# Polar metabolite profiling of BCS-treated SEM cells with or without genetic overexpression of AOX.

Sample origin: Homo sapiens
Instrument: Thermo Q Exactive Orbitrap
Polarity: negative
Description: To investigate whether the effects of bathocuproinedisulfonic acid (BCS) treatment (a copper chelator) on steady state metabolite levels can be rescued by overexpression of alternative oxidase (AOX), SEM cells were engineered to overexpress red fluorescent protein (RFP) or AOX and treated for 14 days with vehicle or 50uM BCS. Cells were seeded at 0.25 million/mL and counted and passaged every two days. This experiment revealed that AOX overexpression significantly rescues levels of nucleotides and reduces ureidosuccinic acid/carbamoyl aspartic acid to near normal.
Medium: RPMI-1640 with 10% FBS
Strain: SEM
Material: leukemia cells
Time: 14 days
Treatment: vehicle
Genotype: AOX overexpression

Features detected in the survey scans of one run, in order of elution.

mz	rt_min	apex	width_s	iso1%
393.050	12.88	7.7e4	20	-
356.026	12.90	1.3e5	14	-
337.041	12.90	1.2e5	12	-
312.036	12.93	8.6e5	15	15
361.041	12.95	9.5e4	11	-
121.029	12.95	7.3e5	62	-
158.893	12.98	1.3e5	31	-
160.893	13.00	2.3e5	29	-
159.066	13.00	9.8e4	320	-
423.874	13.00	8.4e4	19	-
417.871	13.00	7.1e4	23	-
421.872	13.02	2.0e5	23	-
579.028	13.02	1.7e5	10	18
419.871	13.02	1.3e5	23	-
521.983	13.03	4.3e5	21	10
543.951	13.03	2.7e5	19	28
156.895	13.03	2.0e5	37	-
112.988	13.03	1.9e5	8	-
164.895	13.03	1.5e5	29	-
418.872	13.03	1.4e5	23	-
496.849	13.03	1.0e5	16	-
316.848	13.03	6.2e4	31	-
349.042	13.05	4.1e5	17	14
499.849	13.05	1.4e5	20	21
497.848	13.05	1.2e5	22	-
493.850	13.05	8.6e4	18	-
498.849	13.05	7.8e4	20	-
159.894	13.06	2.2e5	34	-
271.472	13.08	8.6e4	17	-
318.848	13.08	8.5e4	31	-
240.871	13.08	7.4e5	31	-
237.871	13.08	5.3e5	29	-
236.870	13.08	3.3e5	25	-
161.894	13.08	1.4e5	33	-
415.873	13.08	1.3e5	23	-
420.873	13.08	9.6e4	23	-
189.004	13.11	1.3e6	11	6
162.893	13.11	3.4e5	33	-
229.959	13.11	1.9e5	21	-
242.873	13.13	3.0e5	30	-
238.870	13.13	5.2e5	28	-
234.872	13.13	4.8e5	28	-
239.871	13.13	3.1e5	28	-
208.976	13.16	7.1e4	12	-
347.026	13.19	4.3e5	14	14
187.966	13.21	8.1e4	14	-
364.991	13.24	2.3e5	3	-
215.997	13.31	1.0e5	17	-
136.964	13.37	1.0e5	19	-
337.041	13.37	6.0e4	13	-
89.024	13.39	6.5e5	60	4
129.019	13.42	7.2e5	19	-
127.004	13.47	5.9e5	19	-
145.014	13.50	2.1e5	146	-
115.076	13.52	6.9e5	20	-
153.112	13.60	1.2e5	22	-
231.948	13.60	1.1e5	14	-
345.058	13.67	1.6e5	12	-
229.976	13.70	2.7e5	87	-
447.942	13.70	2.1e5	10	12
445.941	13.70	1.6e5	9	-
441.943	13.70	1.4e5	9	-
185.987	13.70	1.1e5	79	-
444.942	13.72	1.3e5	9	-
446.943	13.72	1.0e5	9	-
443.941	13.72	6.5e4	10	-
240.051	13.73	8.0e5	9	10
342.045	13.73	7.9e5	12	12
110.025	13.73	3.6e5	191	-
663.116	13.73	2.8e5	8	31
216.051	13.73	2.5e5	11	-
159.528	13.73	1.8e5	11	-
364.027	13.73	1.7e5	13	12
424.036	13.73	1.7e5	10	18
502.013	13.73	1.5e5	9	20
685.100	13.73	1.1e5	9	28
358.018	13.73	1.1e5	12	-
146.046	13.73	9.1e4	15	-
172.062	13.73	7.5e4	12	-
284.041	13.73	6.7e4	9	-
367.052	13.75	1.2e5	59	-
364.014	13.75	6.1e4	11	-
516.967	13.78	9.6e4	20	14
289.020	13.78	8.9e4	12	-
237.124	14.06	1.2e5	313	-
235.079	14.09	7.6e4	23	-
129.019	14.12	7.4e5	73	-
89.024	14.12	6.8e5	42	-
347.026	14.12	3.9e5	17	13
195.086	14.12	2.5e5	22	-
131.083	14.14	4.8e5	20	5
379.207	14.14	1.2e5	14	-
369.198	14.14	1.2e5	12	19
138.093	14.17	1.8e5	20	-
205.095	14.17	1.2e5	22	-
183.113	14.19	1.3e6	20	-
178.060	14.19	9.0e4	23	-
182.109	14.19	6.0e4	20	-
112.988	14.22	1.6e5	9	-
121.029	14.29	7.0e5	81	-
115.076	14.29	6.8e5	78	-
198.954	14.29	7.7e4	275	-
442.932	14.39	1.3e5	16	17
194.906	14.40	5.0e5	44	-
116.928	14.40	3.6e5	40	-
195.906	14.40	7.5e4	44	-
112.988	14.45	1.7e5	5	-
371.462	14.45	7.9e4	14	-
272.883	14.47	1.2e5	45	-
254.982	14.55	5.9e5	11	7
112.988	14.63	1.5e5	5	-
519.049	14.70	1.2e5	14	22
112.988	14.76	1.5e5	8	-
213.999	14.79	2.5e5	170	-
112.988	14.87	1.8e5	8	-
112.988	14.97	2.6e5	5	-
105.019	15.00	3.2e5	25	-
254.981	15.05	1.0e5	12	-
89.024	15.10	6.8e5	50	-
115.076	15.10	6.1e5	11	-
381.970	15.10	6.0e4	20	-
238.892	15.22	1.2e5	17	-
258.921	15.23	1.1e5	256	-
115.076	15.25	6.4e5	6	-
105.019	15.25	3.1e5	20	-
112.988	15.25	1.7e5	6	-
410.988	15.25	1.2e5	19	-
129.019	15.28	5.4e5	11	-
213.981	15.28	3.6e5	33	-
378.988	15.28	3.1e5	15	14
432.942	15.28	2.1e5	15	-
168.984	15.28	1.3e5	20	-
167.976	15.31	1.4e5	17	13
410.931	15.31	1.2e5	17	-
411.017	15.33	7.9e4	15	-
115.076	15.33	5.9e5	6	-
426.955	15.33	2.2e5	5	12
212.973	15.33	1.2e5	15	-
322.980	15.33	9.8e4	19	16
454.923	15.33	8.0e4	17	23
366.970	15.35	1.2e5	19	18
410.982	15.38	8.4e4	5	-
129.019	15.41	5.1e5	8	-
444.947	15.51	1.2e5	17	16
335.008	15.54	7.0e4	17	-
115.076	15.56	6.4e5	16	-
184.991	15.56	6.5e4	16	-
141.002	15.59	1.9e5	16	-
135.945	15.62	1.1e5	251	-
129.019	15.64	5.2e5	42	7
406.903	15.67	1.3e5	142	-
99.009	15.69	3.2e5	36	-
351.003	15.74	6.8e4	15	-
112.988	15.75	1.2e5	6	-
271.987	15.80	1.3e5	13	-
112.988	15.85	1.2e5	5	-
779.963	15.85	6.7e4	22	32
232.925	15.90	1.1e5	65	-
389.475	15.90	6.6e4	21	34
121.029	15.93	6.6e5	36	-
110.025	15.93	2.5e5	70	-
115.076	16.01	6.5e5	30	-
363.977	16.06	2.4e5	17	-
154.947	16.08	1.8e5	224	-
112.988	16.14	1.3e5	16	-
105.019	16.21	3.1e5	50	-
129.019	16.32	5.3e5	9	-
112.988	16.32	1.6e5	6	-
115.076	16.37	6.7e5	38	-
172.958	16.40	5.1e5	224	-
156.943	16.40	6.5e4	212	-
328.925	16.53	1.7e5	162	-
250.948	16.53	1.2e5	153	-
121.029	16.55	6.3e5	12	-
112.988	16.55	1.5e5	12	-
401.960	16.68	7.0e4	14	-
425.971	16.70	8.1e4	17	14
112.988	16.79	1.3e5	14	-
121.029	16.81	6.1e5	13	-
129.019	16.81	4.7e5	58	-
99.009	16.81	3.1e5	91	-
254.919	16.89	7.4e4	93	-
115.076	16.97	6.4e5	6	-
110.025	16.97	2.7e5	6	-
314.886	17.00	7.5e4	129	-
112.988	17.02	1.1e5	9	-
112.988	17.15	1.4e5	6	-
121.029	17.20	5.8e5	16	-
110.025	17.20	2.6e5	16	-
112.988	17.23	1.1e5	6	-
154.960	17.28	6.7e4	133	-
129.030	17.31	8.6e4	324	-
172.970	17.33	9.1e4	142	-
204.913	17.33	7.8e4	90	-
180.958	17.33	6.6e4	139	-
115.076	17.36	5.9e5	20	-
112.988	17.41	1.1e5	11	-
394.965	17.46	1.3e6	29	17
306.985	17.49	1.1e5	34	-
112.988	17.52	1.1e5	6	-
244.906	17.52	8.1e4	28	-
129.019	17.54	4.1e5	6	-
310.877	17.56	6.6e4	18	-
110.025	17.57	2.9e5	44	6
94.993	17.57	2.4e5	101	-
112.988	17.62	1.1e5	9	-
120.972	17.62	7.2e4	56	-
105.019	17.67	2.8e5	31	-
155.108	17.67	6.5e4	309	-
350.975	17.67	5.9e4	26	-
99.009	17.70	2.7e5	71	-
944.027	17.70	8.4e4	6	-
200.957	17.70	8.1e4	13	-
200.174	17.70	6.1e4	312	-
372.957	17.70	5.9e4	9	-
143.108	17.72	1.0e6	377	-
115.076	17.72	7.5e5	69	-
121.029	17.72	7.4e5	48	-
87.045	17.72	4.0e5	556	-
438.929	17.72	1.7e5	10	14
260.952	17.72	1.1e5	9	-
416.946	17.72	8.6e4	12	-
431.030	17.72	7.1e4	7	-
134.985	17.72	6.3e4	9	-
145.123	17.72	5.9e4	22	-
89.024	17.75	7.0e5	192	-
860.387	17.75	1.0e5	6	-
92.022	17.75	9.6e4	15	-
229.025	17.75	9.3e4	4	-
222.915	17.75	8.3e4	6	-
141.092	17.75	6.7e4	314	-
163.015	17.77	1.1e5	7	-
412.886	17.77	8.8e4	10	-
244.906	17.77	7.6e4	12	-
122.962	17.80	1.7e5	7	-
140.934	17.80	1.6e5	21	-
189.007	17.80	7.2e4	7	-
234.158	17.80	6.0e4	16	-
138.999	17.82	1.4e5	9	-
188.871	17.82	1.0e5	9	-
375.922	17.82	9.8e4	26	-
253.927	17.82	7.7e4	4	-
564.791	17.82	7.2e4	4	-
246.930	17.82	6.6e4	10	-
458.827	17.84	2.4e5	13	-
500.816	17.84	6.7e4	9	-
522.863	17.84	6.8e5	24	-
162.952	17.84	1.8e5	12	-
163.994	17.84	1.3e5	7	-
286.974	17.84	1.1e5	3	-
295.042	17.84	1.0e5	6	-
70.313	17.84	1.0e5	6	-
96.977	17.84	9.8e4	7	-
101.989	17.84	9.3e4	10	-
400.655	17.84	8.6e4	8	-
313.917	17.84	8.6e4	7	-
417.861	17.84	8.4e4	8	-
228.842	17.86	1.4e5	7	-
246.898	17.87	6.6e5	21	-
402.884	17.87	6.5e5	26	-
180.926	17.87	5.6e5	28	-
352.862	17.87	4.9e5	21	-
228.943	17.87	4.4e5	15	-
185.976	17.87	2.0e5	25	-
574.820	17.87	1.7e5	15	-
527.329	17.87	1.4e5	16	-
127.004	17.87	1.4e5	7	-
257.922	17.87	1.3e5	10	-
297.914	17.87	1.3e5	20	-
96.970	17.87	1.2e5	13	-
102.990	17.87	1.1e5	16	-
230.947	17.87	1.1e5	22	-
82.086	17.87	7.0e4	9	-
256.926	17.89	1.1e6	30	-
164.964	17.89	7.1e5	34	-
767.418	17.89	6.1e5	19	-
203.986	17.89	3.2e5	29	-
79.865	17.89	2.8e5	10	-
944.027	17.89	2.7e5	9	-
182.989	17.89	2.7e5	37	-
767.751	17.89	2.3e5	16	-
692.785	17.89	2.1e5	19	-
580.814	17.89	2.0e5	13	-
388.887	17.89	1.5e5	12	-
641.779	17.89	1.4e5	7	-
87.974	17.89	1.1e5	6	-
76.199	17.89	1.0e5	9	-
72.535	17.89	8.9e4	9	-
335.398	17.89	8.4e4	3	-
83.014	17.89	7.5e4	6	-
348.911	17.89	6.4e4	7	-
614.804	17.91	4.9e5	24	-
294.869	17.91	1.9e5	25	-
864.723	17.92	1.1e6	19	-
189.943	17.92	1.1e6	31	-
719.265	17.92	6.7e5	20	-
739.261	17.92	6.6e5	18	55
860.052	17.92	5.7e5	18	-
873.383	17.92	5.6e5	19	-
171.960	17.92	4.0e5	31	-
392.855	17.92	3.6e5	21	-
548.828	17.92	3.6e5	22	-
696.774	17.92	3.4e5	13	-
860.386	17.92	2.8e5	18	-
124.001	17.92	2.5e5	35	-
246.942	17.92	2.1e5	12	-
779.763	17.92	2.0e5	18	-
979.346	17.92	2.0e5	13	-
162.904	17.92	2.0e5	15	-
93.861	17.92	1.1e5	7	-
434.857	17.92	1.0e5	7	-
129.030	17.92	9.9e4	7	-
73.727	17.92	9.3e4	28	-
390.923	17.92	8.7e4	9	-
687.282	17.92	8.5e4	10	-
633.797	17.94	3.9e5	14	-
343.897	17.94	2.8e5	24	-
400.923	17.94	2.2e5	26	-
294.938	17.94	1.9e5	28	-
228.955	17.94	1.6e5	25	-
228.913	17.94	1.5e5	27	-
372.894	17.94	1.5e5	37	-
334.734	17.94	1.2e5	28	-
489.853	17.94	1.0e5	16	-
590.814	17.94	7.9e4	9	-
908.711	17.94	1.2e6	20	-
272.921	17.94	1.0e6	4	-
82.975	17.94	9.4e5	29	-
164.978	17.94	9.0e5	37	-
613.301	17.94	6.9e5	18	-
845.229	17.94	5.7e5	16	84
190.943	17.94	5.6e5	29	-
286.890	17.94	5.5e5	25	-
91.639	17.94	5.0e5	22	-
878.214	17.94	4.3e5	16	68
588.836	17.94	4.2e5	22	-
932.697	17.94	3.3e5	20	-
673.799	17.94	3.0e5	18	-
966.016	17.94	2.4e5	12	-
654.793	17.94	2.3e5	18	-
237.932	17.94	2.1e5	16	-
288.887	17.94	2.0e5	19	-
971.692	17.94	1.9e5	7	-
498.818	17.94	1.9e5	22	-
91.638	17.94	1.8e5	23	-
76.200	17.94	1.6e5	9	-
306.922	17.94	1.5e5	7	-
354.860	17.94	1.5e5	18	-
85.752	17.94	1.5e5	12	-
694.804	17.94	1.4e5	18	-
293.919	17.94	1.2e5	18	-
564.791	17.94	1.2e5	7	-
253.927	17.94	1.1e5	10	-
100.219	17.94	1.1e5	21	-
478.857	17.94	1.0e5	35	-
453.850	17.96	1.2e6	21	-
482.871	17.96	1.2e6	26	-
362.891	17.96	8.3e5	26	-
540.820	17.96	6.9e4	16	-
667.286	17.96	6.4e4	22	-
96.988	17.97	1.2e6	35	-
190.955	17.97	9.2e5	32	-
526.828	17.97	8.5e5	19	18
789.408	17.97	8.3e5	18	-
838.062	17.97	8.3e5	15	-
560.317	17.97	5.9e5	17	-
468.855	17.97	5.8e5	22	-
484.850	17.97	5.5e5	25	-
277.925	17.97	5.5e5	26	-
726.778	17.97	4.1e5	9	-
825.063	17.97	3.5e5	9	-
150.962	17.97	3.4e5	35	-
789.743	17.97	3.3e5	7	-
812.747	17.97	3.2e5	10	-
79.865	17.97	3.1e5	6	-
567.831	17.97	3.1e5	7	-
244.963	17.97	3.0e5	12	-
408.883	17.97	3.0e5	7	-
838.396	17.97	2.5e5	13	-
865.730	17.97	2.5e5	13	-
248.895	17.97	2.2e5	22	-
832.743	17.97	2.1e5	6	-
168.962	17.97	2.0e5	22	-
73.978	17.97	1.9e5	10	-
100.001	17.97	1.9e5	7	-
394.852	17.97	1.8e5	14	-
70.313	17.97	1.7e5	9	-
646.791	17.97	1.4e5	22	-
284.958	17.97	1.1e5	27	-
384.875	17.97	1.1e5	13	-
449.861	17.97	1.1e5	18	-
697.108	17.97	1.1e5	9	-
83.726	17.97	1.0e5	25	-
352.945	17.97	6.8e4	6	-
686.281	17.99	6.4e5	20	-
480.852	17.99	5.9e5	19	-
653.798	17.99	4.1e5	19	-
683.777	17.99	1.3e5	16	69
417.902	17.99	1.1e5	26	-
144.975	17.99	1.1e6	34	-
